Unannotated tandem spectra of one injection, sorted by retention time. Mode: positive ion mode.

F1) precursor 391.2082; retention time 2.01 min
171.114  13
187.105  100
194.948  10
197.125  12
199.110  16
201.117  18
229.118  14
230.091  13
252.139  12
287.943  11
293.002  13
301.141  13
355.188  13
367.201  34

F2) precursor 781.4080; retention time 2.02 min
141.100  7
169.096  13
171.114  12
181.094  8
187.107  66
199.104  7
282.146  7
328.160  8
354.944  6
355.194  27
367.195  13
438.229  7
553.295  17
781.410  100

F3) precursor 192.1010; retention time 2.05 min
102.974  3
111.042  3
116.963  3
126.947  3
137.013  3
145.003  4
150.061  3
150.077  3
151.095  3
161.161  3
164.953  5
168.944  5
182.029  3
192.100  100

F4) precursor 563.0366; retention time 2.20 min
271.022  9
289.981  7
293.013  100
293.170  6
293.310  6
294.014  17
295.005  16
311.030  6
364.006  6
365.005  8
402.683  7
407.138  7
483.064  6
545.735  6

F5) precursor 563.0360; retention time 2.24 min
132.085  6
177.029  7
271.025  14
292.864  7
293.016  100
294.018  13
295.009  15
311.029  7
315.165  7
387.180  11
436.094  8
470.965  6
542.630  6
561.285  7

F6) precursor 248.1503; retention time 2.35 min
112.114  4
118.087  7
119.051  6
120.057  4
155.117  26
156.123  6
210.069  5
225.089  73
226.095  12
227.146  8
229.201  35
239.105  8
240.140  7
248.152  100

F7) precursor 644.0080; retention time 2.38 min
110.074  10
177.969  12
201.126  12
204.103  10
215.137  23
285.153  12
316.179  10
371.109  10
413.233  13
481.837  10
548.929  11
609.485  13
641.481  14
644.010  100

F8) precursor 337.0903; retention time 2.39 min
97.069  81
97.107  52
130.064  74
159.087  67
167.076  46
173.095  100
212.109  59
214.964  50
278.960  63
303.180  50
311.030  48
314.903  65
320.887  48
321.181  52

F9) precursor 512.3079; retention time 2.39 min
116.074  17
137.062  13
197.128  12
199.107  25
215.139  23
230.122  11
298.174  23
316.191  18
334.025  15
345.164  11
397.246  46
432.442  11
510.207  18
512.309  100

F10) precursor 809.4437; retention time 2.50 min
172.126  18
181.098  23
199.109  20
215.136  100
229.113  18
278.117  16
367.196  58
389.188  17
545.901  16
574.951  15
581.323  19
602.855  16
604.834  18
657.988  17

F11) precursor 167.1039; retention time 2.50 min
84.961  100
101.976  4
102.972  7
107.045  7
124.093  7
125.985  16
130.996  5
139.982  4
143.995  33
145.029  7
151.023  4
152.954  4
162.007  13
167.106  23

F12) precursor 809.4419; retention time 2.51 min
171.111  14
199.105  15
209.091  8
215.137  57
216.140  7
229.122  9
268.162  11
286.171  7
367.195  29
383.222  28
384.233  12
427.223  10
581.334  21
809.433  100

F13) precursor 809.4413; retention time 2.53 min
141.103  10
169.098  17
171.110  24
199.110  17
215.137  96
216.141  13
286.177  14
367.195  37
368.198  11
383.226  18
384.227  18
595.325  11
700.704  10
809.439  100

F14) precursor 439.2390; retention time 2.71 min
138.055  15
147.044  100
148.047  19
155.115  13
204.099  30
221.127  19
274.189  17
275.173  23
292.203  67
293.204  11
323.092  9
324.739  9
375.742  11
439.244  47

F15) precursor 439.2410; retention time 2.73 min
119.049  11
147.043  100
201.058  7
203.121  7
204.101  87
205.097  8
211.140  8
218.117  13
274.190  15
275.176  30
292.202  98
293.201  26
294.218  9
439.245  25

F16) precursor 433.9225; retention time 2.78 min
119.052  11
147.043  100
155.119  8
156.070  12
183.149  10
204.103  51
208.161  8
221.131  13
263.935  8
274.187  11
275.176  8
292.202  12
366.454  9
417.180  8

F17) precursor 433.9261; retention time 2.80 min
86.095  10
119.049  10
147.045  100
156.074  10
181.058  9
203.116  15
204.100  54
221.123  10
231.008  8
274.191  8
275.175  21
292.204  50
363.232  8
391.881  8

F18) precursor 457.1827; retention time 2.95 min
147.080  12
164.068  37
217.114  11
228.076  11
253.200  14
314.082  15
332.097  100
333.099  27
334.090  12
349.144  13
408.334  12
414.477  12
417.408  13
454.773  12

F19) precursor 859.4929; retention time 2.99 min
169.127  17
183.130  10
197.125  11
217.113  19
296.199  12
397.237  10
501.306  12
512.315  21
544.318  15
643.390  34
694.848  10
763.270  12
857.389  10
859.492  100

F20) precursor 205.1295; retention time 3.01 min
84.961  6
105.045  5
132.926  8
141.976  6
152.990  8
153.164  10
169.998  8
178.125  8
179.030  7
182.034  9
192.006  8
196.130  13
197.006  6
205.129  100

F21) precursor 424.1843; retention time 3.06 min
120.084  11
123.069  9
124.077  18
147.048  9
180.099  84
241.935  9
303.167  100
304.172  18
310.954  9
313.204  9
319.053  9
326.889  12
331.236  13
421.932  9

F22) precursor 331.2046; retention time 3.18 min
84.961  7
95.087  7
158.060  7
202.087  8
265.256  8
270.265  8
278.898  6
279.128  7
290.148  7
296.934  8
303.167  7
316.157  6
329.189  13
331.207  100

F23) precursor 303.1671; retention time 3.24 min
120.078  9
121.066  7
124.077  23
162.090  10
168.920  7
180.101  100
181.103  12
198.028  8
203.917  7
228.052  7
244.935  8
258.051  8
260.195  8
283.225  7

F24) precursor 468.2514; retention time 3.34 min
155.096  10
207.013  10
225.137  10
285.157  30
344.172  54
345.174  34
371.701  9
377.111  9
427.679  11
431.988  11
450.198  11
465.199  35
466.296  15
468.249  100

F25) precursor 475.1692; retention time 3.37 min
166.132  10
169.009  8
229.143  12
239.066  8
257.131  10
299.136  100
300.144  18
315.001  9
381.135  8
384.192  9
403.490  8
447.709  8
453.914  10
475.174  56

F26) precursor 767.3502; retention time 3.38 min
343.156  8
385.178  9
458.316  6
502.200  9
519.195  92
520.199  25
521.204  10
579.950  7
642.262  8
643.251  10
660.896  6
668.750  7
765.324  6
767.353  100

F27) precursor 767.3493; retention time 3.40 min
281.924  5
343.162  10
344.168  5
385.172  7
459.220  6
510.894  5
519.197  100
519.797  5
520.195  22
585.469  5
642.267  6
643.273  5
765.341  11
767.345  96

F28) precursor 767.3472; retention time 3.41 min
225.137  4
241.088  4
251.081  4
343.164  17
345.167  5
372.910  5
385.172  12
433.188  4
459.165  4
519.199  82
520.198  19
642.263  5
644.287  6
767.347  100

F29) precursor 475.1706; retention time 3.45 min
113.063  8
237.993  7
239.111  9
257.125  11
299.136  100
300.138  14
329.071  8
359.234  9
396.099  8
438.211  8
447.153  9
449.687  10
473.229  8
475.167  27

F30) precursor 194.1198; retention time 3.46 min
85.032  27
135.041  100
136.052  39
143.066  26
149.962  22
152.070  31
152.116  41
153.053  39
169.949  28
177.030  46
181.104  31

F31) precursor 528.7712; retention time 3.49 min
158.106  10
259.091  10
273.070  9
299.978  10
305.147  10
355.088  14
359.028  12
364.965  10
432.197  11
436.150  11
457.246  10
520.255  9
526.245  11
528.765  100

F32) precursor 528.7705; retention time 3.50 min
97.027  6
117.063  5
219.171  5
329.103  5
370.164  5
402.672  5
413.277  5
416.332  6
430.378  5
439.856  5
457.715  6
479.554  9
520.974  7
528.771  100

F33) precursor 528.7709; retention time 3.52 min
86.109  10
161.134  16
169.025  10
218.892  11
257.184  10
286.211  12
339.242  10
354.125  10
355.105  10
385.238  10
406.072  15
472.913  17
521.615  10
528.774  100

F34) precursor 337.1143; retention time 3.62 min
159.119  25
182.095  22
207.066  24
229.132  25
242.968  32
250.955  31
298.985  23
303.156  28
315.135  24
315.657  41
324.095  27
324.138  100
329.685  24
331.213  32

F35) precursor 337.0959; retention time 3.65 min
124.076  54
125.084  42
187.077  28
210.930  29
210.972  29
212.111  26
237.038  27
246.002  31
275.896  31
303.233  37
313.206  35
315.123  35
324.141  100
331.223  31

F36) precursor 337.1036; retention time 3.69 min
82.069  4
125.081  7
127.125  4
173.020  4
251.053  4
276.067  3
283.117  3
301.155  4
323.867  5
324.143  21
326.143  4
331.200  3
335.213  5
337.104  100

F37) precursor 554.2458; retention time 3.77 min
136.076  11
138.056  9
145.033  10
177.053  10
313.017  11
378.955  14
400.466  18
412.045  10
414.716  12
432.255  10
456.410  10
536.233  14
552.332  10
554.243  100

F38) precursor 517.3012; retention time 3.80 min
117.068  11
126.024  19
177.051  14
199.147  9
208.062  14
209.133  15
213.168  10
295.238  10
337.252  25
403.656  9
418.243  9
462.266  100
463.273  39
480.278  43

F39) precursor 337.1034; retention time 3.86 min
104.046  7
114.918  6
144.100  7
195.021  9
208.161  9
267.073  7
275.103  8
282.066  6
284.146  8
303.322  6
315.042  6
324.154  6
331.323  11
337.103  100

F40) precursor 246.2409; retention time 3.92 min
89.080  6
101.953  6
103.121  10
119.002  5
131.051  8
134.999  7
181.014  6
188.022  5
192.910  6
203.932  9
212.087  7
228.229  13
241.096  6
246.240  100

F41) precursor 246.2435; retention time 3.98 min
79.060  9
88.072  8
123.954  8
124.097  5
138.059  6
168.045  5
173.008  5
201.144  9
218.962  6
219.920  9
223.036  6
227.180  9
228.230  12
246.240  100

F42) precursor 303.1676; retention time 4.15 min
86.880  10
88.044  12
120.083  8
138.099  9
158.081  16
170.081  8
194.118  10
226.094  9
230.135  11
243.149  31
281.131  13
283.034  8
295.329  8
303.167  100

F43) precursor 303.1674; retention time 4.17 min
124.074  7
166.090  12
184.099  6
187.118  6
242.016  7
243.149  43
244.153  24
257.171  7
272.088  6
276.993  6
281.110  7
285.256  6
292.162  9
303.170  100

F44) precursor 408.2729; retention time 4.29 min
185.135  17
197.131  14
243.139  16
245.150  11
307.241  21
335.232  32
353.214  19
353.245  100
354.249  25
355.252  13
371.257  41
372.259  28
389.269  64
390.270  24

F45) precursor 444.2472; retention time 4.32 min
138.089  17
201.053  6
207.147  6
251.176  11
267.063  10
297.182  9
299.137  5
339.089  6
368.072  5
392.126  5
410.019  7
428.132  100
429.134  14
444.246  23

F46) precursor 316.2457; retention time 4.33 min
85.032  52
136.007  10
149.058  44
155.138  15
168.979  10
186.133  10
191.017  11
217.885  12
250.931  19
266.889  11
268.273  13
279.090  10
305.193  13
316.245  100

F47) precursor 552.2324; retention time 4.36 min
149.131  13
349.054  12
395.223  31
396.230  17
413.236  58
414.246  10
431.243  17
432.255  20
493.192  26
511.204  45
529.213  100
530.148  15
530.215  31
531.217  13

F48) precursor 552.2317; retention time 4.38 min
217.049  7
251.096  9
395.223  31
396.237  10
413.236  35
414.241  13
431.249  19
449.262  7
493.194  27
494.196  9
511.206  41
529.216  100
530.217  23
547.223  7

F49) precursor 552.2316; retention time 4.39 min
270.121  6
395.224  10
413.238  38
414.240  16
431.249  18
432.249  12
493.199  20
494.197  9
511.198  44
512.208  8
529.216  100
530.214  19
531.209  11
532.214  7

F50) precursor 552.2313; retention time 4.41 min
331.162  7
395.225  32
396.236  7
413.236  43
414.241  26
431.247  21
449.254  7
493.192  24
494.200  7
511.203  30
512.203  12
529.213  100
530.216  22
531.206  13

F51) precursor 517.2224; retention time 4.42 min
119.006  9
142.939  100
149.035  9
162.111  15
164.975  9
175.115  8
248.901  8
357.269  10
385.181  9
390.819  10
395.125  10
437.267  12
495.127  9
517.221  44

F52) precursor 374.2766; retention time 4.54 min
145.101  5
159.117  5
185.131  4
199.147  6
213.164  7
227.178  4
239.178  9
245.152  7
254.201  7
273.183  4
337.252  6
355.262  100
356.266  30
374.277  10

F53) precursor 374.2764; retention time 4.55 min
145.101  7
159.116  6
185.131  4
199.147  6
213.163  7
227.178  5
239.178  9
245.153  8
254.202  6
337.251  7
355.262  100
356.265  30
357.268  4
374.276  9

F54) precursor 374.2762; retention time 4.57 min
119.085  4
145.100  7
159.117  6
199.147  6
213.161  6
227.179  5
239.179  10
245.151  8
254.202  7
273.183  5
337.252  6
355.262  100
356.266  30
374.277  10

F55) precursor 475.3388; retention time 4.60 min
95.092  7
131.087  13
132.930  7
135.119  7
297.094  9
317.129  7
331.124  8
365.130  7
413.030  7
417.072  9
427.919  7
449.220  7
465.250  14
475.337  100

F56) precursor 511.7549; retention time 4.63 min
95.089  12
107.090  17
177.012  10
198.020  13
265.094  10
279.043  14
303.169  13
347.034  11
442.012  12
491.236  9
491.741  10
500.247  100
500.751  54
501.244  13

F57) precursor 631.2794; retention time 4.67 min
180.102  15
222.037  15
258.049  15
283.844  12
341.113  36
347.126  42
365.139  58
382.159  12
402.136  14
404.191  14
506.196  12
508.221  20
509.175  12
631.280  100

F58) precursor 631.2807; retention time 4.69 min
167.107  11
222.046  13
236.061  11
240.051  15
241.035  11
333.155  13
342.124  12
347.125  46
359.126  21
365.137  71
400.123  13
402.142  15
506.201  12
631.277  100

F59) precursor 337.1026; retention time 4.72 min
124.993  10
125.016  9
147.063  8
180.103  41
181.101  11
186.990  8
198.049  8
208.033  13
240.049  17
257.101  9
303.161  26
315.932  9
316.147  12
337.099  100

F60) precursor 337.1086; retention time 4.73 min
160.040  8
163.146  7
166.093  7
180.100  20
185.055  9
212.082  6
222.039  13
255.310  8
264.889  7
290.149  9
303.165  13
316.151  11
329.176  10
337.104  100

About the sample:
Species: Homo sapiens
Acquired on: impact
Method: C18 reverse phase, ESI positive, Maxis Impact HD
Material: feces
Clinical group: healthy
Time: day 12
Extract: ethanol-water (9:1)
Title: Malawi Legume Study
